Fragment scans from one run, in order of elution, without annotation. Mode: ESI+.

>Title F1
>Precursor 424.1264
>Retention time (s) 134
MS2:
295.060 : 100
192.033 : 53
259.039 : 51
349.071 : 39
277.049 : 30
260.024 : 25
214.016 : 18
114.001 : 15
186.023 : 10
296.062 : 9
232.026 : 8
156.012 : 8
278.034 : 8
84.044 : 7
259.061 : 6
174.022 : 6
350.073 : 6
297.059 : 5

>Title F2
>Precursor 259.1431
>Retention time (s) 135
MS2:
213.123 : 100
84.081 : 53
195.112 : 41
176.984 : 18
214.130 : 10
170.084 : 9
159.968 : 4
85.084 : 4
159.984 : 4
91.054 : 4
213.163 : 4
142.049 : 3
84.041 : 3
168.097 : 3
194.990 : 3
196.111 : 3
195.998 : 3
179.014 : 3

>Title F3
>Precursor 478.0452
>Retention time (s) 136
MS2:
380.024 : 100
132.111 : 33
409.910 : 28
260.153 : 28
231.007 : 27
214.991 : 26
306.932 : 26
95.047 : 25
268.016 : 25
204.974 : 24
143.029 : 23
147.942 : 23
165.068 : 23
183.101 : 23
362.802 : 23
400.024 : 23
347.964 : 22
352.815 : 22

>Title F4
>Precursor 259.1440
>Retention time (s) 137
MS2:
213.123 : 100
84.081 : 57
195.113 : 28
214.126 : 14
170.080 : 6
114.055 : 5
84.044 : 4
85.083 : 4
176.984 : 4
168.104 : 4
196.097 : 3
196.116 : 3
142.050 : 3

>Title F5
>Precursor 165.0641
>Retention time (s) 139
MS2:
123.044 : 100
95.050 : 91
119.054 : 48
91.055 : 37
124.048 : 34
103.058 : 18
78.039 : 14
96.051 : 10
83.015 : 7
84.937 : 7
147.104 : 7
91.078 : 7
105.042 : 7
118.064 : 7
147.046 : 6
94.059 : 6
143.049 : 6
121.065 : 6

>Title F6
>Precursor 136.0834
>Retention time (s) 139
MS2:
91.054 : 100
119.049 : 15
92.056 : 14
107.050 : 8
136.084 : 4
107.061 : 3
117.060 : 3

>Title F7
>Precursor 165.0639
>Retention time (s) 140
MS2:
123.045 : 100
95.048 : 87
119.050 : 62
123.056 : 34
91.054 : 31
124.047 : 20
109.064 : 13
103.052 : 13
94.039 : 12
96.051 : 10
77.039 : 10
137.060 : 10
120.053 : 8
146.075 : 7
103.065 : 6
87.056 : 6
147.042 : 6
91.081 : 5

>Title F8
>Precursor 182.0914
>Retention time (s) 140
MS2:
136.076 : 100
91.054 : 75
123.044 : 70
119.050 : 52
95.049 : 21
107.049 : 16
137.080 : 15
147.044 : 14
165.055 : 10
120.053 : 9
124.048 : 9
92.057 : 7
118.066 : 3
103.053 : 3
136.102 : 3
121.066 : 2
117.058 : 2
109.065 : 2

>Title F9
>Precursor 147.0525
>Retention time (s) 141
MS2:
119.050 : 100
91.054 : 63
121.028 : 12
116.977 : 11
120.100 : 10
120.058 : 10
121.968 : 9
86.062 : 9
92.059 : 8
140.001 : 8
103.056 : 8
84.044 : 6
104.027 : 5
91.940 : 3

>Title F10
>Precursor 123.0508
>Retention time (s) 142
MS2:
95.049 : 100
103.055 : 18
96.056 : 12
94.045 : 12
105.041 : 11
91.053 : 11
109.054 : 9
95.125 : 6
83.062 : 4
97.958 : 4
96.997 : 3
75.970 : 2

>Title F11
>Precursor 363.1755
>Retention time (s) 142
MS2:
182.081 : 100
165.055 : 66
136.076 : 64
123.045 : 26
119.049 : 16
91.054 : 16
147.044 : 11
166.058 : 10
183.085 : 9
137.078 : 7
95.050 : 6
182.108 : 6
147.057 : 3
123.070 : 3

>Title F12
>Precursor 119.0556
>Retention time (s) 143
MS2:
91.055 : 100
93.067 : 27
90.043 : 15
92.078 : 13
117.058 : 12
91.016 : 6
93.040 : 6

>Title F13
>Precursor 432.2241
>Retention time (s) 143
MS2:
250.120 : 100
121.077 : 72
232.105 : 45
251.124 : 20
84.044 : 10
346.136 : 6
159.093 : 6
137.070 : 5
266.107 : 5
186.103 : 5
250.157 : 5
274.089 : 5
394.153 : 5
187.120 : 5
395.168 : 5
430.197 : 4
389.184 : 4
412.179 : 4

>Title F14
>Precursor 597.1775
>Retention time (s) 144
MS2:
417.080 : 100
208.006 : 31
254.005 : 22
305.162 : 20
418.073 : 15
212.980 : 14
195.980 : 13
372.082 : 12
229.984 : 12
415.068 : 12
445.086 : 12
589.946 : 12
322.096 : 11
352.994 : 11
517.174 : 11
193.986 : 10
136.073 : 10
482.567 : 10

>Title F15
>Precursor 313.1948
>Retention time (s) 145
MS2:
182.084 : 100
136.077 : 76
165.055 : 65
123.043 : 37
119.049 : 29
86.098 : 29
95.048 : 20
91.054 : 17
147.046 : 16
132.103 : 12
103.054 : 10
91.066 : 9
137.076 : 9
166.057 : 9
165.074 : 9
165.028 : 7
92.055 : 6
166.067 : 6

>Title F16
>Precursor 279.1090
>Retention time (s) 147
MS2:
176.986 : 100
219.060 : 56
153.955 : 52
149.022 : 46
202.999 : 33
179.001 : 31
201.048 : 29
194.993 : 26
171.037 : 21
238.037 : 20
148.989 : 20
154.962 : 19
118.943 : 19
135.941 : 18
205.012 : 16
154.077 : 16
179.021 : 15
221.011 : 14

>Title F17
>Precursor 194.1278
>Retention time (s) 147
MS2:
136.048 : 100
135.043 : 97
107.049 : 46
106.069 : 29
135.073 : 29
92.037 : 27
117.937 : 27
187.967 : 26
98.985 : 25
185.109 : 23
176.073 : 20
178.183 : 20
91.054 : 18
192.129 : 12
141.128 : 6
184.951 : 6
82.061 : 5

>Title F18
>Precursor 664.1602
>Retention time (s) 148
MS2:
136.062 : 100
428.034 : 49
542.073 : 48
348.073 : 48
428.049 : 37
136.078 : 21
524.062 : 19
524.047 : 17
330.061 : 15
542.096 : 15
137.066 : 14
132.103 : 12
137.057 : 12
543.074 : 11
429.041 : 11
525.043 : 11
524.016 : 9
524.151 : 9

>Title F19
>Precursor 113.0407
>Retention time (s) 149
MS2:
96.007 : 100
95.024 : 15
86.100 : 9
96.126 : 3
98.114 : 3

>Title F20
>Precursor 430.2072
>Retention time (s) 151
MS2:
394.162 : 100
266.114 : 49
250.120 : 44
159.094 : 35
412.169 : 34
136.062 : 34
121.077 : 32
376.148 : 28
328.127 : 27
395.166 : 25
256.082 : 22
137.071 : 19
396.165 : 19
122.056 : 17
346.138 : 16
189.102 : 15
218.046 : 15
106.069 : 14

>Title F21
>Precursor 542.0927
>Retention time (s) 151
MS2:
430.029 : 100
370.010 : 99
334.018 : 85
256.982 : 74
428.027 : 59
203.969 : 49
244.982 : 48
243.978 : 46
162.968 : 42
268.991 : 42
220.986 : 42
238.983 : 42
257.999 : 41
410.024 : 38
430.046 : 37
425.019 : 37
296.988 : 33
295.982 : 31

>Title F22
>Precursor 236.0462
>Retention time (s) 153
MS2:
176.983 : 100
192.068 : 60
220.056 : 58
110.072 : 37
125.001 : 35
152.997 : 34
146.996 : 29
176.018 : 26
118.979 : 25
132.055 : 23
177.987 : 21
190.144 : 21
193.030 : 21
150.976 : 21
172.018 : 21
86.096 : 20
136.956 : 20
175.048 : 20

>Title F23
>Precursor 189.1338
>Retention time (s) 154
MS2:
84.045 : 100
172.098 : 56
130.047 : 37
84.057 : 34
142.084 : 28
137.044 : 26
135.975 : 25
173.126 : 25
85.031 : 23
102.960 : 23
113.963 : 23
120.098 : 22
126.090 : 22
173.101 : 22
102.052 : 20
128.944 : 19
102.059 : 18
85.049 : 14

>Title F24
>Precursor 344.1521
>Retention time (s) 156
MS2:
326.123 : 100
308.116 : 58
182.081 : 54
280.119 : 40
146.058 : 22
123.044 : 18
327.125 : 17
148.074 : 16
244.985 : 14
326.143 : 13
256.981 : 11
119.050 : 11
194.075 : 11
131.047 : 10
165.048 : 10
280.137 : 9
316.999 : 9
165.057 : 9

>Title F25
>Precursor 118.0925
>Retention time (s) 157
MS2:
102.058 : 100
111.986 : 74
87.155 : 19

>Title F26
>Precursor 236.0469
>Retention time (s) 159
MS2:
125.002 : 100
130.047 : 57
219.035 : 53
222.076 : 53
153.951 : 46
194.998 : 42
148.986 : 41
176.985 : 40
178.998 : 34
106.991 : 31
226.891 : 31
127.004 : 31
107.971 : 30
193.025 : 30
209.162 : 30
149.022 : 27
193.000 : 26
110.070 : 25

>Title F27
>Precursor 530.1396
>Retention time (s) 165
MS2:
213.976 : 100
232.005 : 88
461.080 : 79
307.042 : 69
440.126 : 69
237.033 : 63
422.063 : 56
303.017 : 55
224.002 : 53
222.000 : 52
443.083 : 49
440.109 : 48
220.034 : 47
503.919 : 45
349.062 : 42
349.079 : 40
403.104 : 40
180.996 : 38

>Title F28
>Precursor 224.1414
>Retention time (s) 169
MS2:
165.056 : 100
93.069 : 65
121.066 : 39
91.053 : 35
165.068 : 22
95.049 : 21
165.043 : 16
141.042 : 14
162.090 : 14
143.033 : 13
108.046 : 13
139.033 : 12
194.101 : 12
84.081 : 12
163.043 : 11
163.056 : 11
79.052 : 11
166.061 : 11

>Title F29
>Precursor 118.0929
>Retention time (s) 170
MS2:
70.845 : 100

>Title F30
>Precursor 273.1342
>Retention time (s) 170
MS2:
169.065 : 100
176.980 : 86
99.010 : 78
201.008 : 78
112.087 : 76
213.095 : 76
144.111 : 70
208.090 : 68
187.024 : 66
217.122 : 66
132.994 : 64
214.072 : 64
130.984 : 62
253.895 : 62
203.221 : 58
99.061 : 56
116.967 : 56
118.942 : 56
